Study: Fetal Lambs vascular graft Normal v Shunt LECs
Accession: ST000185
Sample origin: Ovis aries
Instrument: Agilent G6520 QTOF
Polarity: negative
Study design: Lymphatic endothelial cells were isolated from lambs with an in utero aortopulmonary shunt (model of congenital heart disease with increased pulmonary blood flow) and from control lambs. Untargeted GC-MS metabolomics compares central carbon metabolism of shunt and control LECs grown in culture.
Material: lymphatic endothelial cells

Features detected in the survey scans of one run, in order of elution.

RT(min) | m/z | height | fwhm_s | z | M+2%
23.56 | 201.024 | 1.5e3 | 123 | - | -
23.56 | 134.972 | 9.7e2 | 42 | - | -
23.58 | 300.995 | 1.2e3 | 10 | - | -
23.61 | 436.865 | 1.5e3 | 8 | - | -
23.61 | 533.816 | 9.5e2 | 10 | - | -
23.65 | 218.924 | 1.3e3 | 24 | - | -
23.65 | 499.845 | 1.0e3 | 20 | - | -
23.65 | 490.804 | 8.7e2 | 18 | - | -
23.66 | 443.251 | 9.4e2 | 24 | - | -
23.66 | 338.963 | 9.0e2 | 6 | - | -
23.66 | 520.844 | 8.1e2 | 68 | - | -
23.68 | 807.989 | 1.5e3 | 78 | - | -
23.68 | 264.028 | 1.2e3 | 8 | - | -
23.68 | 455.834 | 1.0e3 | 59 | - | -
23.68 | 250.020 | 9.6e2 | 19 | - | -
23.68 | 596.820 | 9.4e2 | 13 | - | -
23.68 | 210.916 | 9.1e2 | 10 | - | -
23.70 | 256.895 | 1.0e3 | 12 | - | -
23.70 | 498.875 | 9.1e2 | 45 | - | -
23.70 | 442.860 | 8.5e2 | 11 | - | -
23.70 | 430.840 | 8.4e2 | 8 | - | -
23.71 | 656.791 | 1.4e3 | 129 | - | -
23.71 | 196.885 | 1.2e3 | 10 | - | -
23.71 | 433.295 | 1.1e3 | 7 | 1 | -
23.71 | 209.005 | 1.1e3 | 16 | - | -
23.71 | 253.025 | 1.1e3 | 11 | - | -
23.73 | 138.938 | 1.1e3 | 35 | - | -
23.73 | 442.856 | 9.9e2 | 16 | - | -
23.73 | 214.914 | 9.7e2 | 30 | - | -
23.73 | 655.792 | 8.1e2 | 31 | - | -
23.75 | 434.873 | 1.1e3 | 15 | - | -
23.76 | 408.860 | 1.6e3 | 113 | - | -
23.76 | 205.009 | 1.0e3 | 7 | - | -
23.78 | 413.846 | 1.0e3 | 10 | - | -
23.78 | 198.954 | 1.0e3 | 12 | - | -
23.78 | 197.039 | 1.0e3 | 12 | - | -
23.80 | 380.899 | 9.0e2 | 13 | - | -
23.80 | 227.202 | 8.9e2 | 10 | - | -
23.80 | 311.172 | 8.7e2 | 10 | - | -
23.81 | 439.867 | 1.2e3 | 18 | - | -
23.81 | 433.292 | 1.1e3 | 11 | - | -
23.81 | 350.841 | 9.1e2 | 9 | - | -
23.83 | 218.924 | 1.4e3 | 28 | - | -
23.83 | 300.990 | 1.3e3 | 7 | - | -
23.83 | 443.254 | 1.1e3 | 26 | - | -
23.83 | 460.896 | 8.9e2 | 14 | - | -
23.83 | 432.903 | 8.8e2 | 7 | - | -
23.83 | 284.267 | 8.4e2 | 31 | - | -
23.85 | 282.251 | 1.5e3 | 176 | - | -
23.85 | 234.922 | 1.4e3 | 24 | - | -
23.85 | 280.235 | 8.6e2 | 22 | - | -
23.85 | 657.790 | 8.1e2 | 59 | - | -
23.86 | 577.817 | 1.4e3 | 124 | - | -
23.86 | 209.004 | 1.1e3 | 26 | - | -
23.86 | 612.782 | 8.2e2 | 32 | - | -
23.88 | 432.897 | 8.4e2 | 12 | - | -
23.90 | 278.943 | 1.5e3 | 93 | - | -
23.90 | 166.021 | 9.9e2 | 28 | - | -
23.90 | 305.217 | 9.7e2 | 46 | - | -
23.90 | 168.836 | 8.1e2 | 31 | - | -
23.91 | 522.912 | 8.4e2 | 17 | - | -
23.91 | 446.886 | 8.0e2 | 25 | - | -
23.93 | 196.879 | 1.6e3 | 19 | - | -
23.93 | 201.026 | 1.3e3 | 34 | - | -
23.93 | 580.813 | 9.6e2 | 33 | - | -
23.93 | 682.787 | 9.2e2 | 95 | - | -
23.93 | 137.936 | 8.6e2 | 110 | - | -
23.95 | 205.015 | 1.2e3 | 12 | - | -
23.95 | 302.990 | 9.4e2 | 12 | - | -
23.95 | 198.958 | 8.1e2 | 15 | - | -
23.95 | 353.854 | 8.1e2 | 32 | - | -
23.95 | 173.075 | 8.1e2 | 26 | - | -
23.96 | 205.011 | 1.3e3 | 17 | - | -
23.96 | 354.851 | 1.2e3 | 62 | - | -
23.96 | 209.007 | 1.1e3 | 15 | - | -
23.96 | 197.036 | 9.1e2 | 8 | - | -
23.96 | 442.866 | 8.6e2 | 9 | - | -
23.96 | 348.843 | 8.1e2 | 18 | - | -
23.98 | 141.016 | 1.6e3 | 70 | - | -
23.98 | 311.167 | 1.2e3 | 47 | - | -
23.98 | 422.861 | 8.4e2 | 14 | - | -
24.00 | 517.849 | 1.6e3 | 82 | - | -
24.00 | 396.216 | 9.9e2 | 68 | - | -
24.00 | 325.187 | 9.6e2 | 13 | - | -
24.00 | 195.026 | 8.4e2 | 9 | - | -
24.01 | 462.902 | 9.6e2 | 11 | - | -
24.03 | 170.832 | 1.1e3 | 93 | - | -
24.03 | 380.901 | 1.1e3 | 5 | - | -
24.03 | 291.199 | 1.0e3 | 26 | - | -
24.03 | 348.838 | 1.0e3 | 7 | - | -
24.03 | 158.920 | 8.9e2 | 32 | - | -
24.03 | 1041.031 | 8.7e2 | 6 | - | -
24.05 | 318.896 | 1.2e3 | 81 | - | -
24.05 | 163.002 | 1.1e3 | 23 | - | -
24.05 | 350.840 | 8.9e2 | 11 | - | -
24.06 | 638.783 | 1.4e3 | 36 | - | -
24.06 | 294.890 | 1.3e3 | 79 | 3 | -
24.06 | 300.992 | 1.2e3 | 5 | - | -
24.06 | 458.831 | 1.1e3 | 15 | - | -
24.06 | 253.028 | 1.1e3 | 14 | - | -
24.06 | 256.234 | 1.0e3 | 16 | - | -
24.06 | 259.922 | 9.2e2 | 15 | - | -
24.06 | 499.846 | 9.0e2 | 24 | - | -
24.08 | 264.033 | 1.6e3 | 21 | - | -
24.08 | 533.810 | 1.2e3 | 121 | - | -
24.08 | 432.896 | 9.1e2 | 6 | - | -
24.08 | 477.835 | 8.6e2 | 13 | - | -
24.10 | 233.926 | 1.4e3 | 15 | - | -
24.10 | 399.863 | 8.6e2 | 16 | - | -
24.11 | 233.923 | 1.3e3 | 12 | - | -
24.11 | 442.859 | 9.7e2 | 9 | - | -
24.11 | 115.076 | 8.2e2 | 21 | - | -
24.13 | 318.892 | 1.3e3 | 10 | - | -
24.13 | 168.963 | 1.3e3 | 80 | - | -
24.13 | 1031.014 | 1.2e3 | 242 | - | -
24.13 | 519.849 | 1.2e3 | 40 | - | -
24.13 | 280.234 | 8.3e2 | 7 | - | -
24.16 | 455.831 | 1.0e3 | 11 | - | -
24.18 | 176.929 | 1.4e3 | 48 | - | -
24.18 | 413.854 | 1.1e3 | 18 | - | -
24.20 | 136.871 | 9.2e2 | 3 | - | -
24.20 | 208.070 | 8.4e2 | 8 | - | -
24.38 | 259.921 | 1.0e3 | 22 | - | -
24.38 | 477.836 | 1.0e3 | 8 | - | -
24.40 | 358.876 | 1.5e3 | 24 | - | -
24.40 | 1031.982 | 1.2e3 | 102 | - | -
24.40 | 161.003 | 1.0e3 | 5 | - | -
24.40 | 98.954 | 9.7e2 | 9 | - | -
24.40 | 372.869 | 8.8e2 | 6 | - | -
24.40 | 160.916 | 8.0e2 | 6 | - | -
24.41 | 413.844 | 1.4e3 | 21 | - | -
24.41 | 462.898 | 1.1e3 | 10 | - | -
24.41 | 168.965 | 9.1e2 | 14 | - | -
24.43 | 460.897 | 9.8e2 | 29 | - | -
24.43 | 256.898 | 9.6e2 | 17 | - | -
24.43 | 443.252 | 8.6e2 | 39 | - | -
24.43 | 253.024 | 8.4e2 | 8 | - | -
24.43 | 203.017 | 8.1e2 | 12 | - | -
24.45 | 408.861 | 1.5e3 | 128 | - | -
24.45 | 416.872 | 9.9e2 | 9 | - | -
24.45 | 415.870 | 8.9e2 | 9 | - | -
24.45 | 353.854 | 8.3e2 | 9 | - | -
24.46 | 430.833 | 1.2e3 | 29 | - | -
24.48 | 433.294 | 1.1e3 | 41 | - | -
24.48 | 325.182 | 9.6e2 | 10 | - | -
24.48 | 122.031 | 8.4e2 | 75 | - | -
24.50 | 517.850 | 1.6e3 | 77 | - | -
24.51 | 294.891 | 1.3e3 | 12 | - | -
24.51 | 201.024 | 1.3e3 | 10 | - | -
24.51 | 199.169 | 9.5e2 | 43 | - | -
24.51 | 445.261 | 9.3e2 | 8 | - | -
24.51 | 596.805 | 9.0e2 | 16 | - | -
24.53 | 318.895 | 1.4e3 | 13 | 3 | -
24.53 | 439.872 | 1.2e3 | 14 | - | -
24.53 | 416.877 | 1.2e3 | 10 | - | -
24.55 | 138.938 | 1.1e3 | 39 | - | -
24.55 | 380.912 | 9.9e2 | 12 | - | -
24.56 | 257.923 | 1.5e3 | 56 | - | -
24.56 | 294.886 | 1.3e3 | 8 | - | -
24.56 | 205.013 | 1.0e3 | 14 | - | -
24.56 | 220.926 | 8.7e2 | 19 | - | -
24.56 | 115.076 | 8.2e2 | 18 | - | -
24.58 | 141.016 | 1.5e3 | 30 | - | -
24.58 | 1031.014 | 1.1e3 | 155 | - | -
24.58 | 441.864 | 1.0e3 | 15 | - | -
24.58 | 163.006 | 9.1e2 | 16 | - | -
24.58 | 350.844 | 8.6e2 | 18 | - | -
24.60 | 210.917 | 8.7e2 | 43 | - | -
24.60 | 560.806 | 8.1e2 | 16 | - | -
24.61 | 519.848 | 1.5e3 | 99 | - | -
24.61 | 490.801 | 1.0e3 | 33 | - | -
24.63 | 196.884 | 1.4e3 | 5 | - | -
24.63 | 209.006 | 1.1e3 | 30 | - | -
24.63 | 207.138 | 8.0e2 | 12 | - | -
24.65 | 399.865 | 1.0e3 | 7 | - | -
24.65 | 166.020 | 8.6e2 | 27 | - | -
24.65 | 477.839 | 8.5e2 | 21 | - | -
24.65 | 501.845 | 8.4e2 | 27 | - | -
24.65 | 323.008 | 8.4e2 | 23 | - | -
24.66 | 218.922 | 1.2e3 | 34 | - | -
24.66 | 168.962 | 1.0e3 | 23 | - | -
24.66 | 177.038 | 8.5e2 | 7 | - | -
24.66 | 176.979 | 8.1e2 | 18 | - | -
24.68 | 256.238 | 1.1e3 | 18 | - | -
24.73 | 577.817 | 1.5e3 | 146 | - | -
24.73 | 291.198 | 9.4e2 | 16 | - | -
24.73 | 305.216 | 9.3e2 | 34 | - | -
24.75 | 294.888 | 1.3e3 | 17 | - | -
24.75 | 171.137 | 1.1e3 | 28 | - | -
24.75 | 163.001 | 9.4e2 | 15 | - | -
24.76 | 205.009 | 8.9e2 | 11 | - | -
24.78 | 638.780 | 1.3e3 | 133 | 1 | -
24.78 | 354.856 | 1.1e3 | 25 | - | -
24.78 | 443.258 | 1.1e3 | 21 | - | -
24.78 | 372.874 | 9.1e2 | 21 | - | -
24.78 | 250.018 | 9.1e2 | 47 | - | -
24.81 | 278.943 | 1.5e3 | 100 | - | -
24.81 | 293.890 | 1.5e3 | 26 | - | -
24.81 | 462.894 | 9.3e2 | 17 | - | -
24.83 | 318.893 | 1.2e3 | 15 | - | -
24.83 | 416.874 | 8.6e2 | 11 | - | -
24.85 | 201.025 | 1.4e3 | 79 | - | -
24.85 | 166.024 | 9.9e2 | 22 | - | -
24.85 | 380.901 | 9.2e2 | 7 | - | -
24.86 | 264.032 | 1.1e3 | 12 | - | -
24.88 | 280.941 | 1.1e3 | 22 | - | -
24.88 | 350.841 | 1.1e3 | 18 | - | -
24.88 | 253.028 | 9.7e2 | 15 | - | -
24.88 | 256.233 | 9.6e2 | 9 | - | -
24.88 | 595.786 | 8.6e2 | 11 | - | -
24.90 | 205.015 | 1.2e3 | 28 | - | -
24.90 | 441.867 | 1.0e3 | 28 | - | -
24.90 | 214.915 | 9.5e2 | 21 | - | -
24.90 | 254.956 | 9.1e2 | 11 | - | -
24.90 | 442.862 | 8.4e2 | 10 | - | -
24.93 | 410.853 | 1.4e3 | 9 | - | -
24.93 | 143.107 | 1.3e3 | 42 | - | -
24.93 | 460.904 | 1.1e3 | 12 | - | -
24.93 | 311.165 | 8.7e2 | 28 | - | -
24.93 | 209.007 | 8.7e2 | 5 | - | -
24.93 | 203.017 | 8.7e2 | 29 | - | -
24.93 | 418.871 | 8.1e2 | 37 | - | -
24.95 | 196.887 | 1.3e3 | 6 | - | -
24.95 | 134.972 | 9.4e2 | 41 | - | -
24.95 | 323.010 | 8.4e2 | 14 | - | -
24.96 | 171.137 | 1.1e3 | 47 | - | -
24.96 | 168.961 | 9.9e2 | 9 | - | -
24.96 | 380.909 | 9.6e2 | 12 | - | -
24.96 | 218.925 | 8.8e2 | 6 | - | -
24.96 | 251.015 | 8.3e2 | 11 | - | -
25.01 | 318.898 | 1.4e3 | 10 | - | -
25.01 | 253.023 | 1.2e3 | 11 | - | -
25.01 | 460.896 | 1.1e3 | 6 | - | -
25.01 | 260.915 | 8.9e2 | 11 | - | -
25.01 | 280.236 | 8.3e2 | 65 | - | -
25.03 | 434.873 | 1.2e3 | 20 | - | -
25.03 | 380.905 | 9.5e2 | 10 | - | -
25.03 | 209.005 | 9.5e2 | 8 | - | -
25.03 | 1176.234 | 9.2e2 | 71 | - | -
25.03 | 866.004 | 9.1e2 | 135 | - | -
25.03 | 284.266 | 8.4e2 | 28 | - | -
25.05 | 234.923 | 1.5e3 | 14 | - | -
25.05 | 372.876 | 8.1e2 | 14 | - | -
25.06 | 256.899 | 1.3e3 | 19 | - | -
25.06 | 325.183 | 9.5e2 | 35 | - | -
25.06 | 163.004 | 9.4e2 | 19 | - | -
25.06 | 285.043 | 9.1e2 | 10 | - | -
25.08 | 259.920 | 1.0e3 | 23 | - | -
25.08 | 443.258 | 1.0e3 | 7 | - | -
25.08 | 560.800 | 8.5e2 | 25 | - | -
25.10 | 410.855 | 1.6e3 | 63 | 1 | -
25.10 | 458.896 | 1.1e3 | 45 | - | -
25.10 | 400.869 | 8.7e2 | 9 | - | -
25.11 | 596.811 | 9.9e2 | 40 | - | -
25.11 | 520.846 | 9.8e2 | 13 | - | -
25.11 | 198.956 | 9.2e2 | 32 | - | -
25.13 | 350.847 | 9.2e2 | 10 | - | -
25.13 | 553.817 | 8.1e2 | 54 | - | -
25.13 | 499.848 | 8.0e2 | 38 | - | -
25.15 | 415.873 | 1.1e3 | 12 | - | -
25.16 | 318.892 | 1.4e3 | 16 | - | -
25.16 | 458.831 | 1.3e3 | 18 | - | -
25.16 | 580.812 | 1.2e3 | 24 | - | -
25.16 | 406.863 | 1.2e3 | 6 | - | -
25.16 | 396.216 | 1.0e3 | 30 | - | -
25.16 | 305.217 | 8.7e2 | 11 | - | -
25.16 | 477.840 | 8.2e2 | 8 | - | -
25.18 | 501.840 | 9.1e2 | 13 | - | -
25.18 | 442.861 | 8.4e2 | 22 | - | -
25.20 | 256.895 | 1.5e3 | 25 | - | -
25.20 | 323.013 | 8.1e2 | 21 | - | -
25.21 | 256.236 | 1.1e3 | 31 | - | -
25.21 | 416.871 | 1.1e3 | 15 | - | -
25.21 | 372.873 | 8.5e2 | 23 | - | -
25.23 | 177.036 | 8.2e2 | 36 | - | -
25.25 | 233.924 | 1.6e3 | 65 | - | -
25.25 | 252.903 | 1.2e3 | 35 | - | -
25.25 | 259.921 | 8.8e2 | 20 | - | -
25.25 | 305.221 | 8.6e2 | 12 | - | -
25.26 | 413.853 | 1.0e3 | 8 | - | -
25.26 | 311.169 | 1.0e3 | 35 | - | -
25.26 | 168.963 | 9.9e2 | 79 | - | -
25.28 | 399.862 | 9.2e2 | 29 | - | -
25.30 | 166.022 | 1.1e3 | 13 | - | -
25.30 | 251.017 | 1.0e3 | 13 | - | -
25.30 | 161.003 | 9.7e2 | 55 | - | -
25.30 | 285.046 | 9.3e2 | 14 | - | -
25.30 | 441.871 | 8.4e2 | 20 | - | -
25.30 | 254.954 | 8.1e2 | 7 | - | -
25.33 | 639.780 | 1.2e3 | 18 | - | -
25.33 | 256.900 | 1.0e3 | 8 | - | -
25.33 | 243.970 | 9.5e2 | 4 | - | -
25.33 | 227.202 | 9.0e2 | 38 | - | -
25.35 | 251.015 | 1.1e3 | 11 | - | -
25.36 | 176.930 | 1.4e3 | 68 | - | -
25.36 | 233.042 | 1.3e3 | 46 | - | -
25.38 | 253.026 | 1.1e3 | 22 | - | -
25.38 | 441.867 | 9.4e2 | 36 | - | -
25.40 | 458.900 | 1.0e3 | 47 | - | -
25.41 | 201.112 | 8.9e2 | 38 | - | -
25.43 | 430.832 | 1.3e3 | 14 | - | -
25.43 | 477.838 | 9.2e2 | 12 | - | -
25.43 | 199.170 | 8.6e2 | 43 | - | -
25.45 | 234.922 | 1.5e3 | 46 | - | -
25.46 | 410.859 | 1.6e3 | 9 | - | -
25.46 | 691.974 | 1.2e3 | 77 | - | -
25.46 | 434.879 | 1.1e3 | 16 | - | -
25.46 | 205.013 | 1.1e3 | 58 | - | -
25.46 | 170.832 | 8.8e2 | 85 | - | -
25.48 | 439.871 | 1.4e3 | 61 | - | -
25.48 | 280.941 | 9.7e2 | 23 | - | -
25.48 | 396.220 | 9.0e2 | 9 | - | -
25.50 | 458.831 | 1.5e3 | 56 | - | -
25.50 | 318.897 | 1.3e3 | 7 | - | -
25.50 | 416.866 | 9.6e2 | 10 | - | -
25.50 | 353.859 | 8.7e2 | 13 | - | -
25.51 | 415.869 | 1.4e3 | 52 | - | -
25.51 | 196.883 | 1.4e3 | 13 | - | -
25.51 | 218.923 | 1.2e3 | 55 | - | -
25.51 | 256.238 | 9.2e2 | 5 | - | -
25.51 | 243.969 | 8.6e2 | 18 | - | -
25.51 | 372.870 | 8.5e2 | 11 | - | -
25.53 | 300.992 | 1.3e3 | 85 | - | -
25.53 | 282.248 | 1.2e3 | 11 | - | -
25.53 | 354.848 | 1.0e3 | 12 | - | -
25.53 | 291.199 | 9.1e2 | 6 | - | -
25.55 | 233.923 | 1.5e3 | 9 | - | -
25.55 | 807.990 | 1.4e3 | 75 | - | -
25.55 | 612.783 | 1.0e3 | 87 | - | -
25.55 | 460.906 | 9.5e2 | 10 | - | -
25.55 | 203.014 | 9.2e2 | 20 | - | -
25.55 | 254.951 | 8.3e2 | 9 | - | -
25.55 | 198.955 | 8.3e2 | 25 | - | -
25.56 | 325.184 | 8.5e2 | 10 | - | -
25.56 | 442.864 | 8.1e2 | 6 | - | -
25.58 | 520.845 | 8.9e2 | 28 | - | -
25.58 | 302.987 | 8.0e2 | 5 | - | -
25.60 | 264.031 | 1.4e3 | 22 | - | -
25.60 | 462.900 | 1.1e3 | 71 | - | -
25.60 | 443.254 | 1.0e3 | 109 | - | -
25.60 | 134.972 | 8.9e2 | 18 | - | -
25.61 | 155.060 | 8.3e2 | 55 | - | -
25.63 | 220.921 | 1.0e3 | 36 | - | -
25.63 | 305.218 | 9.4e2 | 31 | - | -
25.63 | 473.253 | 9.0e2 | 19 | - | -
25.65 | 438.852 | 1.6e3 | 7 | - | -
25.65 | 318.898 | 1.3e3 | 8 | - | -
25.65 | 354.852 | 1.2e3 | 30 | - | -
25.65 | 214.916 | 1.0e3 | 25 | - | -
25.65 | 173.076 | 1.0e3 | 78 | - | -
25.65 | 380.906 | 9.0e2 | 11 | - | -
25.65 | 251.015 | 8.5e2 | 15 | - | -
25.66 | 682.787 | 8.3e2 | 35 | - | -
25.68 | 432.902 | 9.9e2 | 24 | - | -
25.68 | 311.168 | 9.9e2 | 30 | - | -
25.68 | 227.198 | 9.4e2 | 5 | - | -
25.70 | 192.886 | 1.6e3 | 10 | - | -
25.70 | 248.970 | 1.2e3 | 13 | - | -
25.70 | 691.974 | 1.2e3 | 117 | - | -
25.70 | 259.923 | 1.0e3 | 16 | - | -
25.71 | 434.873 | 1.2e3 | 21 | - | -
25.71 | 442.855 | 9.2e2 | 32 | - | -
25.71 | 280.938 | 8.4e2 | 11 | - | -
25.73 | 210.916 | 9.0e2 | 24 | - | -
25.75 | 218.922 | 1.3e3 | 26 | - | -
25.76 | 193.019 | 1.6e3 | 11 | - | -
25.76 | 807.990 | 1.2e3 | 165 | - | -
25.76 | 442.865 | 8.8e2 | 27 | - | -
25.76 | 311.900 | 8.6e2 | 20 | - | -
25.78 | 291.201 | 8.2e2 | 25 | - | -
25.80 | 579.814 | 1.6e3 | 62 | - | -
25.80 | 413.858 | 1.3e3 | 20 | - | -
25.80 | 406.866 | 1.0e3 | 37 | - | -
25.80 | 220.924 | 1.0e3 | 13 | - | -
25.80 | 138.939 | 9.4e2 | 32 | - | -
25.81 | 498.875 | 8.6e2 | 58 | - | -
25.81 | 448.881 | 8.3e2 | 25 | - | -
25.83 | 254.950 | 8.4e2 | 9 | - | -
25.86 | 413.850 | 1.2e3 | 9 | - | -
25.88 | 253.027 | 1.2e3 | 14 | - | -
25.90 | 264.036 | 1.3e3 | 15 | - | -
25.90 | 460.898 | 1.1e3 | 59 | - | -
25.90 | 177.040 | 8.0e2 | 20 | - | -
25.90 | 350.841 | 8.0e2 | 23 | - | -
25.91 | 300.989 | 1.2e3 | 22 | - | -
25.93 | 293.890 | 1.6e3 | 65 | - | -
25.93 | 434.882 | 1.2e3 | 14 | - | -
25.93 | 416.872 | 1.2e3 | 9 | - | -
25.93 | 256.238 | 1.0e3 | 13 | - | -
25.93 | 233.045 | 9.6e2 | 15 | - | -
25.93 | 1062.016 | 9.4e2 | 137 | - | -
25.93 | 406.862 | 8.3e2 | 9 | - | -
25.95 | 594.774 | 1.5e3 | 149 | - | -
25.96 | 196.886 | 1.5e3 | 11 | - | -
25.96 | 252.904 | 1.2e3 | 23 | - | -
25.98 | 439.869 | 1.3e3 | 58 | - | -
25.98 | 372.874 | 9.9e2 | 28 | - | -
26.00 | 415.873 | 1.4e3 | 17 | - | -
26.00 | 251.017 | 9.3e2 | 7 | - | -
26.00 | 477.842 | 8.8e2 | 28 | - | -
